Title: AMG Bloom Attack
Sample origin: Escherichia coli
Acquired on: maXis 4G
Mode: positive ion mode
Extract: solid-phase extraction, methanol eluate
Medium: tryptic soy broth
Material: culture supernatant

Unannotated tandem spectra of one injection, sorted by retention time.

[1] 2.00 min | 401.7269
mass	Relative [%]
396.2611	12
299.2083	25
281.1993	6
261.1238	9
245.1321	12
244.1287	100
233.1278	6
227.1024	16
183.1495	6
147.0758	27
136.0749	20
130.0491	10
129.1014	12
84.0796	30

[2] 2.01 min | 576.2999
mass	Relative [%]
576.2960	74
428.2136	46
419.7197	23
331.1622	42
315.1728	19
314.1709	100
266.1243	26
245.1277	38
235.1192	19
226.1172	20
217.1263	33
155.0926	19
120.0795	26
110.0704	27

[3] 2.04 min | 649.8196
mass	Relative [%]
649.8214	95
413.1619	19
363.1816	13
349.1613	14
315.1713	21
314.1711	100
310.1413	13
285.1019	18
266.1237	13
235.1162	30
221.1020	26
217.1179	56
166.0606	15
110.0705	14

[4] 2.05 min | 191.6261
mass	Relative [%]
178.1368	9
156.0716	5
138.0642	5
110.0714	100
94.0526	5
93.0488	5
86.0954	53
83.0571	5

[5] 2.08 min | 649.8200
mass	Relative [%]
649.8188	85
542.2641	10
541.7635	13
493.7397	10
493.2386	19
413.1617	14
388.1693	8
349.1626	8
315.1733	17
314.1712	100
285.1018	16
235.1182	12
221.1034	18
217.1176	34

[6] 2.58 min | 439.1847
mass	Relative [%]
439.1834	82
342.1549	6
327.1320	6
326.1284	42
325.1517	12
324.1490	62
229.0981	37
213.1079	15
212.0958	10
211.0923	100
184.1080	7
183.1041	48
116.0413	23
86.0741	41

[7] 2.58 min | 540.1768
mass	Relative [%]
316.1099	7
308.1224	9
228.0783	17
216.0897	11
215.0862	100
211.0931	11
201.0927	8
200.0908	65
195.0650	8
183.1038	18
183.0670	8
155.0795	13
141.0670	10
86.0743	22

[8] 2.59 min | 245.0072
mass	Relative [%]
245.0070	100
217.0244	7
172.0270	4
154.9988	2
153.9970	32
152.9901	2
121.0221	3
120.0206	39
103.0012	2
98.0109	9

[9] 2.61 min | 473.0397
mass	Relative [%]
473.0392	9
376.0353	7
245.0056	12
230.0425	12
229.0401	100
217.0251	16
120.0200	7

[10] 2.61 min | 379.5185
mass	Relative [%]
344.0097	70
326.0079	20
268.0315	49
245.0062	71
229.0053	24
226.9885	52
217.0251	78
199.0082	27
171.0274	46
143.0454	60
120.0204	34
118.0263	100
102.0032	46
84.0011	22

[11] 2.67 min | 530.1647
mass	Relative [%]
530.1633	16
376.1287	8
302.0746	13
230.1012	12
229.0972	100
155.0415	18
127.0538	17
120.0492	7

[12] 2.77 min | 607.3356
mass	Relative [%]
594.3260	6
365.2180	11
337.2239	6
231.1158	9
230.1137	100
229.1556	6
217.1345	10
213.1583	10
213.0870	7
185.1650	11
183.1486	7
155.0807	12
136.0745	14
86.0948	8

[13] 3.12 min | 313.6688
mass	Relative [%]
302.1310	10
301.1306	51
274.1372	12
273.1343	100
255.1250	6
206.0552	52
205.0700	6
188.0446	12
183.1482	7
179.0627	9
178.0608	90
160.0489	17
116.0695	64
86.0942	17

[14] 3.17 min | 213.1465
mass	Relative [%]
213.1462	100
211.1402	5
207.0862	4
190.0710	3
190.0011	3
187.1139	2
184.1499	2
177.1076	3
168.1387	2
167.0626	4
166.1495	3
156.1556	3
109.1032	3
99.0616	4

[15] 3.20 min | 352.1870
mass	Relative [%]
352.1872	48
236.1106	14
235.1072	100
207.1172	5
180.1216	6
179.1175	72
137.1059	5
123.0544	10

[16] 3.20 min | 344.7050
mass	Relative [%]
250.1636	15
249.1600	100
244.1277	20
227.1023	16
222.1651	8
221.1649	40
209.1469	19
193.1717	12
165.0954	6
153.1012	26
147.0751	16
137.1072	7
130.0496	15
84.0431	7

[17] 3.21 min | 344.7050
mass	Relative [%]
249.1618	100
244.1270	23
234.1405	22
227.1037	18
221.1655	64
193.1690	26
163.0886	16
153.1008	16
138.0905	12
137.1056	15
130.0639	17
119.0863	13
110.0713	18
84.0433	20

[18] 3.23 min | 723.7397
mass	Relative [%]
638.3553	29
583.3276	65
467.2776	36
344.1816	100
342.1766	34
326.2060	38
245.1143	48
244.1303	30
229.1560	34
217.1334	47
199.1082	55
195.1140	42
136.0732	31
120.0796	39

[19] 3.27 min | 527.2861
mass	Relative [%]
300.1446	8
299.1390	52
272.1462	9
271.1434	28
230.1579	5
229.1544	22
201.0736	13
200.0701	100
185.0468	6
172.0746	19
86.0958	4

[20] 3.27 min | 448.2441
mass	Relative [%]
420.1928	28
402.1848	8
374.1853	6
216.1015	18
207.1156	6
206.1196	16
169.0755	12
156.0791	5
146.0957	10
142.0831	7
130.0668	7
121.0799	9
120.0797	100
86.0942	11

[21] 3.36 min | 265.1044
mass	Relative [%]
265.1047	100
239.0910	4
235.1452	4
223.1829	8
220.1299	4
220.0940	6
215.0635	4
196.1467	4
167.1164	4
165.0710	4
153.1012	14
145.0900	4
99.0842	4
83.0601	4

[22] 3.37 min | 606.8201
mass	Relative [%]
594.3218	13
583.3232	7
365.2206	34
344.1837	15
337.2233	19
252.1329	8
231.1167	12
230.1136	100
217.1328	15
213.0863	12
183.1475	17
155.0812	22
136.0749	70
120.0794	9

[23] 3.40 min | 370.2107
mass	Relative [%]
302.1325	12
301.1303	60
274.1374	16
273.1344	100
230.1582	5
229.1540	55
211.1442	5
206.0558	40
188.0448	10
183.1492	14
179.0607	9
178.0610	67
160.0497	15
86.0952	10

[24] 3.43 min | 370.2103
mass	Relative [%]
302.1306	16
301.1293	86
274.1363	12
273.1343	100
230.1563	13
229.1548	71
211.1413	12
206.0553	27
188.0474	9
183.1485	17
179.0656	6
178.0611	50
160.0495	7
86.0951	14

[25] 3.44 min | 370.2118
mass	Relative [%]
326.0947	7
303.1302	7
301.1319	100
274.1381	14
273.1333	66
269.1353	12
230.1599	14
229.1537	77
211.1424	10
206.0553	16
183.1470	26
178.0598	48
160.0485	8
86.0979	18

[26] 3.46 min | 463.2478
mass	Relative [%]
399.1993	18
300.1389	29
299.1404	87
286.1744	12
230.1545	17
229.1543	43
215.1382	23
213.0897	12
194.1032	13
193.0963	100
166.0826	20
132.1008	18
120.0811	64
107.0466	20

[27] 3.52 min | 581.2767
mass	Relative [%]
581.2787	100
532.2400	12
531.7504	31
523.2322	6
482.7399	5
409.6804	5
396.6887	5
395.6943	12
365.0989	5
340.6757	5
306.1424	6
297.1396	5
270.1307	6
245.1141	5

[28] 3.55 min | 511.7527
mass	Relative [%]
501.2421	33
500.7498	52
500.2462	100
491.2393	14
481.0910	9
335.0308	6
279.0361	10
271.0579	6
245.1213	7
237.0288	4
219.0129	6
201.0054	5
124.9910	6
121.1008	6

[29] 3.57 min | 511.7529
mass	Relative [%]
509.2984	15
501.2581	22
500.7482	71
500.2505	100
481.0835	38
459.7183	16
261.0224	13
245.1105	20
237.0262	15
218.0808	12
177.0038	23
161.1327	12
120.0817	23
109.0996	14

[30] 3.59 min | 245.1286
mass	Relative [%]
225.1234	25
217.1429	25
203.1143	26
189.0977	41
181.1004	34
160.0038	32
156.0657	33
154.0699	25
153.0639	31
148.0807	31
131.0832	26
120.0794	100
98.0620	22
84.9670	28
